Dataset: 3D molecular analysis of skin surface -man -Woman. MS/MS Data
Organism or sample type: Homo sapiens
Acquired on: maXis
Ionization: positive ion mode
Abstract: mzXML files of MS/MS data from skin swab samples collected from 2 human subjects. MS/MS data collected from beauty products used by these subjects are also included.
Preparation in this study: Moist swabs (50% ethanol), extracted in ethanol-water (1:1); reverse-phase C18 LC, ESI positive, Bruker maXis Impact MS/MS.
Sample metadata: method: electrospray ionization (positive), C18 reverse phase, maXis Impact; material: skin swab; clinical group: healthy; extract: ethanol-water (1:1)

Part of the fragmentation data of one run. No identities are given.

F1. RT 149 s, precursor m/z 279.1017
Mass  Abund
103.047  100
195.104  92
112.994  83
169.094  81
207.029  81
277.141  81
206.016  79
203.181  77
208.980  74
184.097  72
168.923  68
249.044  68
243.119  64
78.035  62

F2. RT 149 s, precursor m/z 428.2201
Mass  Abund
411.221  100
368.951  21
368.068  20
393.269  19
256.160  18
144.073  17
241.147  17
280.087  16
303.090  16
340.261  16
376.107  15
310.031  15
231.121  14
384.065  14

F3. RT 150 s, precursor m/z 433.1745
Mass  Abund
289.095  100
114.110  98
139.034  87
209.075  85
233.078  83
412.207  82
431.231  77
308.086  75
379.217  73
413.198  72
302.024  70
423.041  70
265.069  68
371.233  68

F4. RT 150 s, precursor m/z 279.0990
Mass  Abund
206.091  100
99.040  91
225.146  85
222.009  83
153.831  81
217.082  81
177.090  74
141.086  70
175.004  68
223.134  68
217.008  66
235.105  55
188.984  47
258.066  11

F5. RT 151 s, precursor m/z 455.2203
Mass  Abund
83.927  100
101.981  88
420.120  88
436.117  88
219.024  80
438.118  80
247.132  77
304.981  77
441.198  75
393.309  73
421.671  73
227.046  72
192.066  70
295.102  70

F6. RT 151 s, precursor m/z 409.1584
Mass  Abund
407.192  100
191.072  88
221.070  74
223.137  74
249.132  71
373.176  68
141.072  65
243.053  65
374.753  65
253.112  63
210.139  60
348.225  60
261.739  58
305.099  58

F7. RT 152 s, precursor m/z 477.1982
Mass  Abund
384.201  100
409.263  97
314.145  86
457.269  83
188.938  81
203.070  80
350.096  80
309.124  78
230.139  76
293.129  76
376.030  76
165.053  75
177.101  73
345.094  69

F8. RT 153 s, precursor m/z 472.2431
Mass  Abund
455.239  100
456.247  32
234.087  32
357.072  32
212.131  31
214.040  31
243.128  31
318.065  31
276.078  30
346.093  29
276.158  27
457.286  27
282.139  26
177.135  26

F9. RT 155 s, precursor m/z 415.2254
Mass  Abund
133.085  100
159.076  87
327.055  79
309.188  78
405.070  72
168.107  68
221.147  68
242.148  68
354.185  67
321.061  63
340.015  63
181.056  62
329.201  61
373.679  59

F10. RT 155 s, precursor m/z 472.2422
Mass  Abund
455.250  100
456.250  41
283.155  38
464.017  38
469.207  36
470.310  35
456.286  32
367.202  30
133.080  29
173.079  29
205.965  29
247.038  29
469.383  29
169.019  28

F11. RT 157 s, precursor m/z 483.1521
Mass  Abund
283.153  100
291.027  67
415.170  63
283.089  62
455.132  62
149.097  60
285.092  60
381.063  58
481.212  58
234.992  53
348.184  53
211.083  50
201.093  49
134.891  48

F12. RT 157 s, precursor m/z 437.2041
Mass  Abund
193.019  100
183.927  78
209.041  73
382.339  72
177.011  70
225.116  70
119.080  65
233.050  64
291.135  56
391.054  56
219.133  54
257.053  54
264.836  54
435.207  54

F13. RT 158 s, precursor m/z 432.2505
Mass  Abund
415.255  100
416.258  26
221.140  18
430.309  11
277.096  10
303.094  9
265.164  9
415.335  9
129.965  9
133.089  9
430.144  9
430.241  9
177.113  9
366.074  9

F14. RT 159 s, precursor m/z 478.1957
Mass  Abund
315.123  100
137.057  76
133.049  75
295.105  74
161.070  61
239.101  57
191.104  54
215.064  54
150.074  52
261.141  52
430.177  51
260.077  49
97.064  48
259.090  48

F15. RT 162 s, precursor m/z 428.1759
Mass  Abund
184.075  100
425.206  80
192.980  68
133.091  65
265.160  64
391.090  56
105.108  55
120.079  54
258.091  48
315.094  48
337.009  48
413.274  46
327.033  45
345.194  44

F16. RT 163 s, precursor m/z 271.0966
Mass  Abund
225.107  100
203.073  65
97.981  50
155.046  50
190.212  50
173.098  49
211.103  48
216.185  48
251.124  48
165.191  47
213.089  47
128.986  46
219.095  43
208.090  42

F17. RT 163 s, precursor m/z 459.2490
Mass  Abund
133.084  100
221.147  67
289.075  56
327.199  51
177.109  48
303.059  48
443.207  48
269.126  47
319.295  45
320.979  44
148.080  43
391.121  42
211.066  41
163.110  40

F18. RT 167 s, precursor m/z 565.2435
Mass  Abund
563.135  100
545.304  60
563.188  41
440.254  41
378.090  38
198.084  36
454.133  35
105.071  33
167.079  33
323.154  33
391.173  32
516.173  32
560.266  32
504.301  32

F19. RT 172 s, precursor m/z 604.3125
Mass  Abund
587.327  100
588.333  29
261.129  24
393.208  17
243.122  16
199.060  13
307.115  12
268.130  12
601.309  11
481.260  11
499.277  11
255.871  10
375.208  10
255.094  10

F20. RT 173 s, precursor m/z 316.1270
Mass  Abund
150.068  100
98.979  84
103.055  84
111.041  82
186.088  81
307.143  79
149.053  76
268.078  75
210.242  73
240.040  73
252.131  72
146.122  69
299.122  69
309.141  69

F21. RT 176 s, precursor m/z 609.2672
Mass  Abund
323.145  100
606.230  84
607.220  60
539.762  54
137.061  53
376.234  53
525.191  49
601.798  49
303.048  47
225.116  46
291.114  46
301.039  45
358.008  45
307.150  44

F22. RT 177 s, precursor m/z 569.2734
Mass  Abund
307.147  100
464.129  93
137.033  73
308.159  73
313.080  73
151.047  71
218.080  71
539.105  70
460.726  68
255.082  67
269.135  67
361.163  67
555.176  67
325.164  66

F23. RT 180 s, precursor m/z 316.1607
Mass  Abund
297.156  100
177.093  90
133.060  86
307.167  80
308.176  78
219.121  66
122.065  65
298.165  65
314.204  61
133.084  59
201.039  59
241.134  58
254.142  57
225.160  56

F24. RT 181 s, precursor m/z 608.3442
Mass  Abund
591.364  100
592.350  63
297.168  36
606.424  31
221.132  30
559.549  30
574.104  29
606.322  29
279.095  28
133.082  27
268.163  26
323.128  26
407.059  26
519.129  26

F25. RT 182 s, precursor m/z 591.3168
Mass  Abund
133.084  100
229.101  69
267.164  61
265.170  60
387.128  60
309.192  57
492.345  56
494.113  56
551.031  56
172.083  54
419.112  54
565.965  54
233.119  52
180.903  51

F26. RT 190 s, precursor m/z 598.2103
Mass  Abund
265.108  100
519.184  79
167.065  66
235.093  55
401.167  45
173.066  44
330.121  41
76.044  39
250.053  38
339.124  36
371.147  35
468.159  35
190.063  34
330.096  34

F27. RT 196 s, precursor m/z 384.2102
Mass  Abund
177.109  100
243.147  79
221.134  51
348.162  51
338.215  50
382.217  49
151.096  47
345.090  47
124.079  45
236.097  45
360.218  45
310.125  44
114.029  43
187.030  43

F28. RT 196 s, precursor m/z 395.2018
Mass  Abund
151.040  100
384.234  97
393.109  86
393.185  76
349.857  66
393.276  65
244.159  62
362.200  61
347.178  60
376.230  60
392.741  60
265.079  58
179.068  56
180.068  56

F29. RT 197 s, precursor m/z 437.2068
Mass  Abund
133.086  100
435.185  81
435.261  79
426.746  71
427.249  67
426.254  66
347.168  60
349.188  57
318.665  55
393.216  55
263.149  50
427.758  48
275.160  47
293.081  47

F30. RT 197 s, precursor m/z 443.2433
Mass  Abund
437.238  100
434.769  35
437.741  32
414.759  30
440.233  24
441.242  23
357.674  21
254.142  20
358.080  20
309.187  19
337.703  19
182.056  18
384.709  18
437.274  18

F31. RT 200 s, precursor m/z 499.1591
Mass  Abund
497.174  100
456.197  94
497.261  92
408.092  85
480.150  83
293.071  80
437.148  80
305.179  79
194.074  76
363.190  76
336.165  73
463.259  73
206.116  71
130.928  70

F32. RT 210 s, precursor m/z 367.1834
Mass  Abund
365.193  100
305.079  41
315.243  38
365.141  37
207.075  35
278.181  35
239.086  34
186.060  33
317.111  33
95.082  33
208.107  32
268.160  31
345.176  30
236.131  29

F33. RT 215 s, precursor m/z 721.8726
Mass  Abund
719.414  100
718.909  98
704.003  48
557.687  45
431.139  45
489.083  45
718.472  42
719.894  42
719.320  42
624.226  41
689.170  41
181.049  40
479.278  40
656.847  39

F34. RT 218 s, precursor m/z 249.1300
Mass  Abund
116.108  100
189.127  100
204.138  96
105.065  92
113.024  89
204.084  79
201.127  77
203.094  74
215.148  70
187.058  68
221.177  66
209.156  60
225.229  47

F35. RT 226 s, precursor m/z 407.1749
Mass  Abund
405.190  100
405.259  71
400.796  65
124.117  58
179.143  58
343.179  55
374.199  55
337.093  54
293.088  53
363.137  53
405.152  53
271.085  52
333.122  49
351.184  49

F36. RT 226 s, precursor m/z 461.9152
Mass  Abund
221.140  100
133.085  77
155.103  49
199.126  47
196.957  44
319.170  42
459.167  42
339.234  40
243.147  39
394.115  39
91.958  39
124.042  39
177.108  39
204.016  39

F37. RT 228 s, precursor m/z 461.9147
Mass  Abund
447.259  100
283.160  99
449.868  99
365.210  91
235.129  85
443.224  82
459.036  81
221.134  79
262.187  79
459.195  79
417.021  76
362.174  75
459.322  75
350.092  74

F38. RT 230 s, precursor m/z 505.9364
Mass  Abund
504.285  100
177.111  77
503.237  59
265.164  56
225.089  55
500.829  55
504.381  54
155.102  51
102.070  48
491.154  48
298.156  47
311.129  47
227.187  46
149.097  45

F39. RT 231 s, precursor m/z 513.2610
Mass  Abund
279.818  100
302.180  99
309.196  97
396.290  93
315.198  91
495.942  90
492.005  84
287.162  81
443.282  81
505.955  81
199.128  80
265.165  80
511.293  80
342.187  78

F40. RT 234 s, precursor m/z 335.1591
Mass  Abund
319.814  100
318.179  96
85.113  95
209.122  95
283.070  93
234.956  83
151.040  78
167.067  78
236.125  78
168.068  76
273.015  76
141.069  74
289.105  74
283.177  72

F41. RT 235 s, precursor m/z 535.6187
Mass  Abund
133.085  100
113.056  85
144.078  85
233.056  77
355.231  77
199.122  69
285.116  69
339.208  69
254.104  68
425.213  66
533.300  66
195.118  65
373.110  65
485.007  65

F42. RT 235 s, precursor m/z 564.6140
Mass  Abund
548.672  100
155.099  98
562.986  75
385.126  69
298.159  64
169.112  63
153.055  60
265.170  59
209.991  58
507.303  58
199.124  57
355.118  57
243.150  56
527.959  56

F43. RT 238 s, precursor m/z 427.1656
Mass  Abund
425.246  100
351.216  74
367.224  67
293.142  66
425.216  62
169.084  59
166.090  54
177.228  54
314.109  50
357.192  48
389.277  47
121.104  46
243.149  45
267.183  45

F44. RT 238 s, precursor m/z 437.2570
Mass  Abund
435.239  100
420.173  39
427.268  38
381.246  37
209.121  36
319.148  36
177.109  34
265.108  34
180.061  34
415.255  34
191.066  33
305.110  32
141.053  31
159.036  30

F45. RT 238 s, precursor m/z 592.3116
Mass  Abund
177.112  100
133.087  67
589.751  61
351.126  58
438.160  58
574.773  54
199.122  53
495.167  53
560.675  53
206.053  52
384.248  52
576.568  51
210.113  50
569.954  50

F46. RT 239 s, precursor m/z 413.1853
Mass  Abund
411.340  100
411.261  97
411.235  93
411.209  82
127.108  76
257.123  76
379.240  76
410.241  72
411.141  70
122.101  69
211.060  69
277.214  69
123.078  68
139.032  65

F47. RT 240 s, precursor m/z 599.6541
Mass  Abund
243.149  100
597.360  98
417.151  83
375.879  65
579.655  63
252.179  62
596.351  61
553.269  59
267.063  58
444.150  58
519.156  58
467.126  57
416.172  56
285.166  55

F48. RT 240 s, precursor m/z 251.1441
Mass  Abund
249.147  100
231.140  80
233.151  65
150.957  64
153.047  59
190.811  59
155.105  55
187.071  54
241.174  54
171.093  53
231.079  53
111.079  48
123.838  48
129.129  46

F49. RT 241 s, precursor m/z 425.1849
Mass  Abund
423.200  100
413.028  95
166.136  85
307.129  83
373.029  83
423.157  79
119.048  76
405.182  76
379.178  73
423.247  73
183.137  71
217.087  71
378.117  71
382.938  71

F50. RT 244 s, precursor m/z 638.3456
Mass  Abund
635.372  100
561.850  85
265.170  82
391.113  82
618.205  80
243.153  74
269.178  73
455.925  73
573.357  73
370.146  70
417.180  70
313.144  69
423.205  69
222.062  68

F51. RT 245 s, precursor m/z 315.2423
Mass  Abund
212.200  100
272.088  34
223.111  31
297.174  30
254.875  29
262.103  28
237.105  26
130.128  25
195.096  25
257.194  25
262.045  23
209.122  22
85.939  21
236.125  20

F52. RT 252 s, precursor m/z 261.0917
Mass  Abund
241.115  100
125.098  93
203.084  82
171.103  81
259.285  79
203.033  76
249.993  76
227.057  75
244.118  74
129.070  71
134.099  69
189.145  57
192.220  52
197.121  47

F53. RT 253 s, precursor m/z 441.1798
Mass  Abund
228.093  100
415.138  100
292.117  91
273.100  82
212.096  76
238.077  76
237.147  73
290.005  73
270.187  70
439.272  69
363.086  68
423.237  68
192.038  66
133.015  65

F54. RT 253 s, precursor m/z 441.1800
Mass  Abund
335.118  100
399.227  97
249.084  90
380.119  82
426.679  80
123.043  75
153.049  75
237.101  75
124.083  74
201.039  72
255.097  72
339.079  71
353.249  71
426.248  71

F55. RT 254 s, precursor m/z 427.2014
Mass  Abund
153.086  100
411.217  62
96.023  61
317.118  58
204.109  57
267.075  56
207.065  53
156.100  51
187.984  50
127.074  47
239.128  47
243.025  47
395.288  47
153.141  46

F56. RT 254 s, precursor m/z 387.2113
Mass  Abund
267.160  100
371.190  100
307.108  98
150.065  96
124.048  93
219.006  93
271.064  93
355.125  89
368.885  89
98.103  87
166.131  87
385.211  87
147.040  83
341.123  83

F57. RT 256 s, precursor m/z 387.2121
Mass  Abund
221.115  100
385.259  54
301.136  42
122.037  38
327.209  37
145.105  36
325.042  36
191.023  34
151.030  32
117.076  31
157.099  31
202.104  31
253.153  31
152.934  31

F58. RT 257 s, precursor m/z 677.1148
Mass  Abund
675.388  100
133.086  88
349.210  75
166.095  74
268.189  70
373.899  66
309.187  65
539.324  65
605.363  65
256.180  63
353.890  63
342.696  62
484.031  62
219.107  60

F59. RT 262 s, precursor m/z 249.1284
Mass  Abund
91.052  100
179.106  80
233.146  75
107.068  69
192.130  61
203.062  56
219.189  54
195.029  52
195.850  8

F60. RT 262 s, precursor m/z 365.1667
Mass  Abund
265.147  100
318.147  78
326.119  76
167.060  75
336.698  72
184.078  69
362.303  66
309.170  65
183.139  63
273.176  63
285.196  63
223.099  62
363.176  62
185.062  60

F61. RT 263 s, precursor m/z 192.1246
Mass  Abund
138.092  100
161.058  86
176.027  82
174.988  80
91.052  79
94.062  77
119.046  59

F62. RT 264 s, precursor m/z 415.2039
Mass  Abund
397.230  100
227.129  87
151.079  69
247.129  67
171.100  65
278.162  60
165.032  55
303.083  55
147.079  53
251.124  53
192.072  52
395.205  51
209.119  50
125.094  49

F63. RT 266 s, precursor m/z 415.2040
Mass  Abund
125.094  100
163.042  70
388.694  65
242.161  64
317.143  63
168.079  57
161.096  56
167.066  54
260.148  54
357.342  54
406.169  54
173.059  52
398.211  52
191.062  51

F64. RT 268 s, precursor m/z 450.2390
Mass  Abund
227.129  100
415.237  67
228.133  51
416.243  38
124.081  36
447.226  35
131.045  34
398.214  33
348.181  29
107.080  26
435.261  26
448.270  26
337.129  26
432.153  26

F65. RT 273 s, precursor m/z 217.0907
Mass  Abund
86.107  100
133.098  90
157.014  80
215.089  74
195.051  44

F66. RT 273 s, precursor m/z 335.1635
Mass  Abund
333.204  100
333.170  82
222.047  71
317.242  63
319.276  60
112.988  58
137.058  57
208.239  56
229.116  54
317.168  54
193.190  52
258.107  50
275.103  46
223.057  45

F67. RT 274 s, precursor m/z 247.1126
Mass  Abund
201.042  100
142.040  96
159.021  96
158.118  88
151.071  86
211.063  80
229.104  80
245.111  74
144.994  65
124.015  35
123.986  20
196.003  10

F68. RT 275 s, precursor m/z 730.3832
Mass  Abund
727.391  100
376.894  81
611.606  81
372.107  76
415.169  72
686.231  71
337.112  69
212.131  68
595.347  68
260.093  67
378.236  65
117.088  64
577.194  64
667.149  64

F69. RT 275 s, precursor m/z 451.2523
Mass  Abund
449.251  100
123.072  54
213.906  47
393.245  44
422.010  41
251.247  40
279.192  40
107.051  39
236.067  38
338.068  38
423.725  38
250.160  37
106.018  36
449.327  36

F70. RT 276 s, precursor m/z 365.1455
Mass  Abund
363.176  100
265.085  73
331.230  50
290.141  49
331.199  47
337.659  47
119.087  46
247.081  44
143.040  43
239.147  43
347.190  42
246.050  41
304.286  41
349.243  41

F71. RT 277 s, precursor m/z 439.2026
Mass  Abund
437.249  100
436.268  82
240.031  68
342.220  59
123.050  55
321.132  54
358.170  49
337.154  48
436.292  48
437.282  48
159.071  47
163.067  44
111.079  43
377.145  43

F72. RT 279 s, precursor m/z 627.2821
Mass  Abund
528.178  100
480.931  87
516.299  78
625.625  78
438.222  71
265.170  68
167.074  67
309.163  67
609.546  67
331.130  66
580.623  66
625.339  66
133.080  64
389.159  64

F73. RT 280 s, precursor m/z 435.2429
Mass  Abund
433.220  100
433.128  58
316.126  57
153.123  55
123.077  52
227.046  52
239.030  52
359.210  52
209.075  49
231.076  49
375.250  47
418.278  47
235.093  46
391.255  46

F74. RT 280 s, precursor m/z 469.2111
Mass  Abund
467.234  100
419.218  90
326.252  86
140.958  76
173.074  76
184.062  76
249.110  73
175.064  72
141.088  70
433.336  70
451.232  66
467.286  62
364.701  61
283.197  59

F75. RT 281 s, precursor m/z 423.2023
Mass  Abund
421.253  100
421.207  39
363.123  38
84.069  33
235.166  29
342.180  28
363.212  27
369.214  27
282.096  27
305.172  27
211.126  26
215.165  26
404.245  26
232.036  25

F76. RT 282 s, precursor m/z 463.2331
Mass  Abund
461.251  100
431.143  76
421.230  74
375.655  69
448.252  69
251.054  64
269.105  64
304.130  64
368.182  64
251.159  62
319.198  62
406.224  62
411.237  62
361.231  61

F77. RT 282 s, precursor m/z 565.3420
Mass  Abund
563.353  100
155.105  27
102.064  25
207.106  23
189.072  22
319.173  22
372.149  22
108.092  21
156.935  21
544.117  21
181.090  20
447.290  20
177.046  20
123.081  19

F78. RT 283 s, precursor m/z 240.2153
Mass  Abund
169.835  100
153.067  90
221.153  87
193.080  75
174.018  71
238.186  67
163.973  66
193.130  64
198.967  64
217.081  54
131.001  41
120.003  33
179.031  20

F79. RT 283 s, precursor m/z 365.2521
Mass  Abund
363.214  100
240.241  62
177.132  57
308.274  54
275.196  53
297.064  51
303.079  46
222.157  41
289.189  41
349.210  41
363.260  41
363.307  39
363.172  38
217.836  37

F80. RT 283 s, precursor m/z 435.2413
Mass  Abund
433.256  100
177.058  30
433.223  30
375.131  27
433.361  26
267.157  25
385.419  25
415.267  24
195.146  23
433.313  23
169.084  23
319.188  23
100.047  22
326.953  22

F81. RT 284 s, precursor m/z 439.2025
Mass  Abund
437.294  100
400.188  77
326.036  67
421.254  63
158.933  62
217.099  62
225.145  60
285.112  58
150.063  57
253.083  57
437.217  57
189.058  56
327.180  56
432.769  56

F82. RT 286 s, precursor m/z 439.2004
Mass  Abund
280.090  100
410.669  100
421.247  98
437.251  92
214.993  82
231.139  82
170.962  80
436.283  76
219.136  74
107.086  73
168.959  70
209.147  70
375.220  70
415.231  70

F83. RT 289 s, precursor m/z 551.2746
Mass  Abund
549.377  100
549.303  96
403.269  45
362.075  39
233.123  38
251.135  32
229.153  32
231.133  31
252.126  31
325.189  31
429.884  31
190.066  31
503.809  31
220.266  30

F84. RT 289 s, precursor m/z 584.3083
Mass  Abund
579.027  100
441.256  83
523.186  83
574.215  79
235.108  75
444.729  74
392.141  71
401.194  71
548.667  68
563.261  63
177.106  60
359.026  60
395.174  60
365.149  59

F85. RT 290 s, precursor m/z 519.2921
Mass  Abund
517.267  100
501.279  89
517.790  61
459.966  58
297.135  56
424.959  51
475.312  50
249.166  49
403.181  49
517.212  49
196.106  48
277.180  48
442.297  46
260.109  45

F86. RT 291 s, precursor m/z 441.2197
Mass  Abund
439.232  100
116.063  50
423.192  48
432.752  48
284.941  44
288.067  42
115.034  41
423.282  41
223.116  41
378.964  40
289.179  37
290.151  37
405.258  37
407.235  37

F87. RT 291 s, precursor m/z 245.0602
Mass  Abund
109.060  100
179.077  91
227.169  86
138.116  84
224.128  79
170.097  74
130.073  72
189.132  67
225.113  66
183.922  64
243.053  55
234.123  52
131.873  50
161.116  40

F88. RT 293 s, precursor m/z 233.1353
Mass  Abund
191.086  100
217.131  100
144.958  98
150.063  98
217.079  96
174.099  91
231.170  91
146.992  89
192.978  83
231.085  83
148.995  80
174.065  78
121.082  67
211.998  67

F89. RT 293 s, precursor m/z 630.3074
Mass  Abund
171.141  100
627.882  56
609.340  54
317.292  53
613.310  53
628.106  53
367.217  52
611.333  47
516.218  47
620.354  47
172.142  45
610.313  42
175.149  41
517.294  41

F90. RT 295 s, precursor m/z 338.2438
Mass  Abund
336.205  100
301.176  81
119.062  80
130.994  73
171.142  73
227.073  62
207.137  59
295.221  59
317.692  59
211.821  58
134.999  57
255.040  57
243.053  55
283.096  55

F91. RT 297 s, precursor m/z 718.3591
Mass  Abund
716.418  100
171.136  53
715.914  45
707.405  31
104.967  25
261.128  22
326.932  22
420.250  22
403.221  22
502.465  22
358.132  21
673.240  20
674.371  20
652.356  20
